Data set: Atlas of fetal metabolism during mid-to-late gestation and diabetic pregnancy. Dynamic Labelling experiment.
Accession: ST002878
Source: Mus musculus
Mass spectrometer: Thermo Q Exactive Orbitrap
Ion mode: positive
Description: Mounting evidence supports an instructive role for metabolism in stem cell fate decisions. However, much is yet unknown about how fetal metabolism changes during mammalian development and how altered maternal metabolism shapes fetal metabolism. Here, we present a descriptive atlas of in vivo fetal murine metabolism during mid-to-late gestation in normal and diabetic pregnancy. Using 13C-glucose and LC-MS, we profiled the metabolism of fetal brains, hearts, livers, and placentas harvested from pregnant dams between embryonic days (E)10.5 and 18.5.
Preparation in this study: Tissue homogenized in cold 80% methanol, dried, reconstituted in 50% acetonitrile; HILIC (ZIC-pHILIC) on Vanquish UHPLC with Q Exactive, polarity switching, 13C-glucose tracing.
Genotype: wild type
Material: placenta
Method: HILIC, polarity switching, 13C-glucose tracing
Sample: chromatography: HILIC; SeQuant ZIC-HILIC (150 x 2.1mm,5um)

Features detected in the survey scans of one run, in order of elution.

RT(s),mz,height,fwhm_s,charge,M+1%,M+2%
194,217.081,1.2e4,74,-,-,-
194,284.294,6.2e3,22,-,-,-
194,114.038,5.8e3,26,-,-,-
194,149.026,4.5e3,32,-,-,-
197,134.060,5.3e4,16,-,-,-
197,260.160,3.2e4,42,-,-,-
197,213.030,2.2e4,38,-,-,-
197,253.093,1.2e4,29,-,-,-
197,144.138,8.7e3,22,-,-,-
197,173.092,7.7e3,100,-,-,-
197,190.143,6.7e3,29,-,-,-
197,196.080,6.2e3,29,-,-,-
197,135.026,5.8e3,26,-,-,-
201,112.109,3.4e4,19,-,-,-
201,124.039,2.8e4,42,-,-,-
201,269.100,1.8e4,32,-,-,-
201,224.073,1.4e4,32,-,-,-
201,264.081,7.0e3,19,-,-,-
201,211.144,5.5e3,35,-,-,-
204,257.113,1.6e4,35,-,-,-
204,258.108,1.1e4,35,-,-,-
204,285.051,9.1e3,42,-,-,-
204,268.118,7.7e3,13,-,-,-
204,154.122,6.8e3,32,-,-,-
204,268.115,6.8e3,23,-,-,-
204,171.101,6.0e3,26,-,-,-
207,310.164,1.1e4,55,-,-,-
207,235.012,8.5e3,35,-,-,-
207,112.125,7.2e3,38,-,-,-
207,220.182,6.4e3,26,-,-,-
207,262.143,6.1e3,74,-,-,-
210,150.112,4.8e4,16,-,-,-
210,479.191,2.4e4,32,-,-,-
210,174.022,2.2e4,42,-,-,-
210,372.077,2.1e4,29,-,-,-
210,220.129,1.4e4,38,-,-,-
210,220.127,1.1e4,42,-,-,-
210,218.149,1.0e4,16,-,-,-
210,113.119,1.0e4,23,-,-,-
210,275.168,9.4e3,51,-,-,-
210,271.113,9.0e3,19,-,-,-
210,125.082,8.5e3,16,-,-,-
210,268.126,7.8e3,45,-,-,-
210,420.318,7.7e3,45,-,-,-
210,245.026,7.3e3,26,-,-,-
210,354.209,6.8e3,22,-,-,-
213,256.117,7.4e4,55,1,14,-
213,139.050,7.4e4,32,-,-,-
213,126.066,3.6e4,38,-,-,-
213,192.086,2.9e4,42,-,-,-
213,74.061,2.5e4,45,-,-,-
213,302.159,1.2e4,55,-,-,-
213,134.117,1.0e4,35,-,-,-
213,221.115,9.1e3,48,-,-,-
213,678.289,8.5e3,13,-,-,-
213,116.034,6.5e3,51,-,-,-
213,518.899,5.3e3,74,-,-,-
217,112.051,8.9e4,29,-,-,-
217,90.055,8.2e4,45,-,-,-
217,184.097,4.9e4,61,-,-,-
217,182.056,4.2e4,39,-,-,-
217,192.102,3.2e4,42,-,-,-
217,162.998,2.3e4,22,-,-,-
217,324.091,2.1e4,55,-,-,-
217,263.069,1.4e4,45,-,-,-
217,137.059,1.3e4,19,-,-,-
217,234.982,9.1e3,16,-,-,-
217,214.143,7.3e3,48,-,-,-
217,275.109,6.5e3,22,-,-,-
220,274.164,6.6e4,61,-,-,-
220,215.048,5.1e4,42,-,-,-
220,112.109,4.1e4,39,-,-,-
220,245.058,3.3e4,51,-,-,-
220,126.022,3.1e4,29,-,-,-
220,211.996,3.1e4,26,-,-,-
220,246.114,2.8e4,55,-,-,-
220,245.095,2.1e4,42,-,-,-
220,186.076,1.9e4,58,-,-,-
220,182.048,1.4e4,29,-,-,-
220,175.108,1.4e4,51,-,-,-
220,143.118,1.1e4,58,-,-,-
220,238.070,9.7e3,13,-,-,-
220,177.054,9.3e3,122,-,-,-
220,156.065,9.2e3,61,-,-,-
220,212.127,9.1e3,54,-,-,-
220,225.123,8.7e3,29,-,-,-
220,226.068,7.1e3,29,-,-,-
220,240.122,6.7e3,26,-,-,-
220,181.064,6.0e3,26,-,-,-
223,190.014,1.9e4,29,-,-,-
223,208.097,1.0e4,58,-,-,-
223,423.082,6.7e3,23,-,-,-
223,238.091,6.4e3,58,-,-,-
223,536.164,6.2e3,94,-,-,-
223,96.080,6.0e3,45,-,-,-
226,300.289,8.8e4,13,-,-,-
226,144.065,7.5e4,52,1,12,-
226,255.145,4.9e4,45,1,16,-
226,112.108,4.4e4,51,-,-,-
226,245.149,3.4e4,67,-,-,-
226,131.049,3.2e4,13,-,-,-
226,115.123,1.8e4,48,-,-,-
226,168.032,1.4e4,23,-,-,-
226,663.451,6.8e3,26,-,-,-
229,171.076,4.3e4,45,-,-,-
229,246.144,3.9e4,58,-,-,-
229,146.081,3.3e4,58,-,-,-
229,258.169,2.8e4,10,-,-,-
229,125.060,2.7e4,48,-,-,-
229,218.127,1.7e4,38,-,-,-
229,384.220,1.5e4,123,-,-,-
229,310.128,1.5e4,19,-,-,-
229,218.149,1.5e4,19,-,-,-
229,200.091,1.5e4,45,-,-,-
229,188.037,1.4e4,84,-,-,-
229,434.037,1.2e4,48,-,-,-
229,278.116,1.1e4,16,-,-,-
229,280.096,1.1e4,103,-,-,-
229,329.004,7.3e3,100,-,-,-
229,206.089,6.5e3,90,-,-,-
229,196.080,5.6e3,23,-,-,-
233,146.117,6.7e4,38,-,-,-
233,158.126,4.5e4,29,-,-,-
233,230.138,3.5e4,51,-,-,-
233,115.063,3.1e4,26,-,-,-
233,158.107,2.8e4,29,-,-,-
233,152.056,2.7e4,35,-,-,-
233,214.064,2.4e4,42,-,-,-
233,325.153,1.6e4,19,-,-,-
233,121.078,1.5e4,13,-,-,-
233,170.092,1.4e4,23,-,-,-
233,631.801,1.1e4,13,-,-,-
233,149.081,1.1e4,13,-,-,-
233,288.143,1.0e4,61,-,-,-
233,230.157,7.8e3,32,-,-,-
233,112.120,7.2e3,22,-,-,-
233,196.097,6.6e3,16,-,-,-
233,239.148,6.2e3,48,-,-,-
236,159.114,5.6e4,32,-,-,-
236,328.138,4.3e4,45,1,28,25
236,212.105,4.1e4,81,-,-,-
236,114.070,3.1e4,19,-,-,-
236,192.069,2.8e4,16,-,-,-
236,113.109,2.4e4,42,-,-,-
236,189.073,1.7e4,23,-,-,-
236,290.268,1.4e4,65,-,-,-
236,114.063,1.3e4,19,-,-,-
236,103.021,1.2e4,19,-,-,-
236,152.038,9.8e3,23,-,-,-
239,138.055,9.4e4,26,-,-,-
239,159.065,2.9e4,45,-,-,-
239,237.086,2.7e4,16,-,-,-
239,181.052,2.7e4,29,-,-,-
239,180.032,2.6e4,26,-,-,-
239,141.113,2.6e4,35,-,-,-
239,315.227,2.0e4,23,-,-,-
239,113.035,1.9e4,26,-,-,-
239,350.120,1.4e4,61,-,-,-
239,163.042,1.3e4,26,-,-,-
239,391.283,1.3e4,119,-,-,-
239,228.123,1.2e4,90,-,-,-
239,208.063,1.1e4,42,-,-,-
239,102.047,1.1e4,19,-,-,-
239,121.065,1.1e4,19,-,-,-
239,380.173,7.7e3,29,-,-,-
239,228.232,7.4e3,67,-,-,-
239,131.162,7.3e3,119,-,-,-
242,210.050,9.8e4,23,-,-,-
242,298.114,5.7e4,32,-,-,-
242,190.086,5.4e4,23,-,-,-
242,300.174,5.3e4,39,-,-,-
242,276.143,5.1e4,32,1,24,-
242,212.084,4.4e4,87,-,-,-
242,107.049,3.8e4,20,-,-,-
242,121.078,3.2e4,13,-,-,-
242,330.059,2.3e4,35,-,-,-
242,255.133,2.2e4,39,-,-,-
242,548.295,1.8e4,23,-,-,-
242,282.164,1.6e4,26,-,-,-
242,248.064,1.5e4,23,-,-,-
242,212.075,1.2e4,45,-,-,-
242,126.055,1.2e4,45,-,-,-
242,103.956,1.1e4,103,-,-,-
242,316.102,9.6e3,35,-,-,-
242,117.066,9.2e3,126,-,-,-
246,229.154,7.6e4,48,-,-,-
246,324.128,3.9e4,26,-,-,-
246,158.081,3.5e4,35,-,-,-
246,316.136,3.1e4,55,-,-,-
246,167.083,3.1e4,16,-,-,-
246,326.145,1.5e4,13,-,-,-
246,80.025,9.9e3,126,-,-,-
249,302.124,8.8e4,16,-,-,-
249,289.175,5.4e4,35,-,-,-
249,146.027,2.1e4,16,-,-,-
249,148.097,1.7e4,23,-,-,-
249,148.060,1.4e4,39,-,-,-
249,246.133,1.3e4,45,-,-,-
249,293.170,1.2e4,20,-,-,-
249,335.195,1.1e4,71,-,-,-
252,119.035,2.5e4,16,-,-,-
252,362.085,2.3e4,32,-,-,-
252,164.037,2.1e4,16,-,-,-
252,147.080,1.6e4,23,-,-,-
255,217.068,9.2e4,19,-,-,-
255,137.050,5.5e4,16,-,-,-
255,206.102,3.9e4,35,-,-,-
255,221.091,2.8e4,19,-,-,-
255,203.081,2.7e4,16,-,-,-
258,198.087,8.1e4,16,-,-,-
258,219.097,6.2e4,22,-,-,-
258,144.111,4.8e4,16,-,-,-
258,514.311,3.5e4,13,-,-,-
258,419.314,3.2e4,61,-,-,-
258,98.097,3.2e4,80,-,-,-
262,319.139,8.7e4,26,-,-,-
262,256.096,5.5e4,19,-,-,-
262,186.087,4.7e4,19,-,-,-
262,241.079,4.6e4,19,-,-,-
265,184.057,8.6e4,13,-,-,-
265,100.111,7.5e4,19,-,-,-
265,146.060,6.1e4,16,-,-,-
265,94.065,5.1e4,10,-,-,-
265,84.081,4.6e4,22,-,-,-
268,130.086,8.7e4,10,-,-,-
271,76.076,6.1e4,19,-,-,-
280,208.134,9.8e4,35,-,-,-
280,204.155,7.3e4,25,-,-,-
284,156.042,9.3e4,19,-,-,-
284,102.091,8.8e4,38,-,-,-
293,102.055,9.4e4,41,-,-,-
303,159.091,7.6e4,12,-,-,-
303,144.081,7.6e4,19,-,-,-
303,193.094,6.4e4,46,-,-,-
306,280.138,8.9e4,12,-,-,-
309,162.076,6.6e4,19,-,-,-
309,178.086,4.7e4,19,-,-,-
309,186.123,3.1e4,49,-,-,-
309,146.980,2.5e4,49,-,-,-
309,245.185,2.4e4,13,-,-,-
309,98.097,2.3e4,49,-,-,-
309,116.107,2.0e4,13,-,-,-
309,423.182,1.8e4,33,-,-,-
309,187.115,1.5e4,13,-,-,-
309,304.899,9.9e3,33,-,-,-
312,275.159,6.3e4,23,-,-,-
312,144.982,5.5e4,49,-,-,-
312,213.123,4.8e4,36,-,-,-
312,146.027,3.6e4,23,-,-,-
312,455.179,3.2e4,19,-,-,-
312,120.066,2.7e4,19,-,-,-
312,295.128,2.7e4,26,-,-,-
312,138.051,1.8e4,13,-,-,-
312,123.055,1.7e4,43,-,-,-
312,184.071,1.7e4,19,-,-,-
312,136.062,1.7e4,49,-,-,-
312,194.102,1.6e4,33,-,-,-
312,678.289,1.6e4,16,-,-,-
312,159.065,1.3e4,26,-,-,-
312,177.076,1.2e4,17,-,-,-
312,232.117,1.2e4,17,-,-,-
312,132.065,9.7e3,30,-,-,-
312,112.106,9.4e3,30,-,-,-
312,187.057,9.4e3,17,-,-,-
312,141.054,8.6e3,13,-,-,-
312,161.096,8.6e3,33,-,-,-
312,169.086,7.6e3,23,-,-,-
312,137.132,7.4e3,37,-,-,-
315,194.048,1.0e5,23,1,9,-
315,261.144,9.5e4,26,-,-,-
315,244.079,8.0e4,33,1,8,-
315,186.076,5.7e4,36,-,-,-
315,487.177,3.9e4,19,-,-,-
315,310.139,3.4e4,26,-,-,-
315,182.048,2.7e4,16,-,-,-
315,174.998,2.3e4,19,-,-,-
315,122.096,1.6e4,43,-,-,-
315,157.097,1.3e4,43,-,-,-
315,113.060,1.2e4,27,-,-,-
315,176.037,1.1e4,23,-,-,-
315,156.065,1.0e4,23,-,-,-
315,292.174,9.5e3,17,-,-,-
315,448.084,9.0e3,13,-,-,-
315,171.138,8.3e3,23,-,-,-
315,122.081,7.7e3,17,-,-,-
315,143.039,7.1e3,33,-,-,-
315,164.092,6.2e3,13,-,-,-
315,100.040,5.8e3,20,-,-,-
315,226.180,5.6e3,17,-,-,-
315,183.101,5.6e3,20,-,-,-
319,172.133,6.5e4,52,1,11,-
319,266.074,5.1e4,23,-,-,-
319,216.029,1.5e4,17,-,-,-
319,245.160,1.3e4,17,-,-,-
319,209.055,1.2e4,20,-,-,-
319,154.044,1.2e4,40,-,-,-
319,256.128,1.2e4,17,-,-,-
319,292.035,1.1e4,23,-,-,-
319,231.133,9.4e3,43,-,-,-
319,203.052,8.6e3,13,-,-,-
319,335.195,7.8e3,20,-,-,-
319,121.101,7.6e3,17,-,-,-
319,127.075,7.1e3,20,-,-,-
319,180.078,6.7e3,13,-,-,-
319,127.087,6.0e3,17,-,-,-
319,227.102,6.0e3,27,-,-,-
319,310.175,5.7e3,17,-,-,-
322,267.058,9.6e4,23,1,11,-
322,274.139,9.1e4,20,1,19,-
322,158.117,9.0e4,37,-,-,-
322,239.138,8.4e4,56,-,-,-
322,216.098,8.0e4,27,1,9,-
322,212.086,7.0e4,37,-,-,-
322,204.133,6.0e4,26,-,-,-
322,365.206,4.5e4,49,-,-,-
322,294.180,4.3e4,26,-,-,-
322,154.097,3.9e4,26,-,-,-
322,280.159,3.2e4,17,-,-,-
322,74.024,3.1e4,23,-,-,-
322,230.138,2.9e4,27,-,-,-
322,125.107,2.9e4,46,-,-,-
322,257.124,2.6e4,26,-,-,-
322,158.045,2.6e4,23,-,-,-
322,228.123,2.4e4,29,-,-,-
322,228.195,2.3e4,46,-,-,-
322,193.133,2.1e4,46,-,-,-
322,113.109,2.0e4,37,-,-,-
322,145.105,1.8e4,37,-,-,-
322,245.076,1.5e4,23,-,-,-
322,322.186,1.3e4,17,-,-,-
322,209.068,1.1e4,43,-,-,-
322,175.022,1.1e4,20,-,-,-
322,166.107,1.1e4,23,-,-,-
322,88.040,1.0e4,43,-,-,-
322,226.107,9.3e3,23,-,-,-
322,210.112,8.3e3,33,-,-,-
322,153.041,7.8e3,16,-,-,-
322,245.149,7.5e3,17,-,-,-
322,169.122,7.4e3,16,-,-,-
322,97.076,6.3e3,27,-,-,-
322,174.058,5.9e3,17,-,-,-
322,153.102,5.5e3,23,-,-,-
325,212.084,6.0e4,37,-,-,-
325,112.108,2.9e4,40,-,-,-
325,175.071,2.7e4,23,-,-,-
325,96.081,2.2e4,13,-,-,-
325,205.101,1.9e4,30,-,-,-
325,114.066,1.5e4,43,-,-,-
325,196.063,1.3e4,17,-,-,-
325,238.074,1.2e4,20,-,-,-
325,220.117,1.1e4,20,-,-,-
325,197.053,1.1e4,23,-,-,-
325,220.133,1.1e4,33,-,-,-
325,112.119,1.0e4,33,-,-,-
325,280.096,8.8e3,33,-,-,-
325,167.106,8.2e3,17,-,-,-
325,212.127,8.0e3,27,-,-,-
325,165.058,7.8e3,20,-,-,-
325,224.127,7.3e3,20,-,-,-
325,237.195,6.9e3,33,-,-,-
325,186.149,5.5e3,20,-,-,-
329,81.045,7.4e4,20,-,-,-
329,174.038,6.5e4,20,-,-,-
329,84.081,5.3e4,23,-,-,-
329,227.113,4.9e4,29,-,-,-
329,200.121,2.9e4,20,-,-,-
329,155.010,2.8e4,20,-,-,-
329,217.154,2.5e4,20,-,-,-
329,185.165,2.4e4,23,-,-,-
329,168.065,2.4e4,36,-,-,-
329,244.111,1.9e4,27,-,-,-
329,147.076,1.8e4,37,-,-,-
329,291.100,1.8e4,30,-,-,-
329,80.050,1.6e4,46,-,-,-
329,278.123,1.5e4,20,-,-,-
329,356.217,1.5e4,20,-,-,-
329,257.074,1.5e4,20,-,-,-
329,129.102,1.5e4,23,-,-,-
329,98.985,1.4e4,20,-,-,-
329,115.095,1.2e4,43,-,-,-
329,384.220,1.1e4,37,-,-,-
329,304.174,1.1e4,30,-,-,-
329,176.992,1.0e4,13,-,-,-
329,190.012,9.4e3,13,-,-,-
329,135.030,8.8e3,17,-,-,-
329,108.081,6.9e3,30,-,-,-
332,162.050,7.8e4,20,-,-,-
332,70.066,7.7e4,17,-,-,-
332,212.105,7.2e4,37,-,-,-
332,288.202,5.3e4,27,-,-,-
332,213.094,5.2e4,43,-,-,-
332,196.097,3.4e4,27,-,-,-
332,121.032,3.4e4,24,-,-,-
332,457.189,3.3e4,43,1,19,-
332,109.076,3.3e4,37,-,-,-
332,147.047,2.6e4,20,-,-,-
332,81.017,2.6e4,49,-,-,-
332,500.296,2.4e4,24,-,-,-
332,198.123,2.3e4,30,-,-,-
332,260.196,2.2e4,33,-,-,-
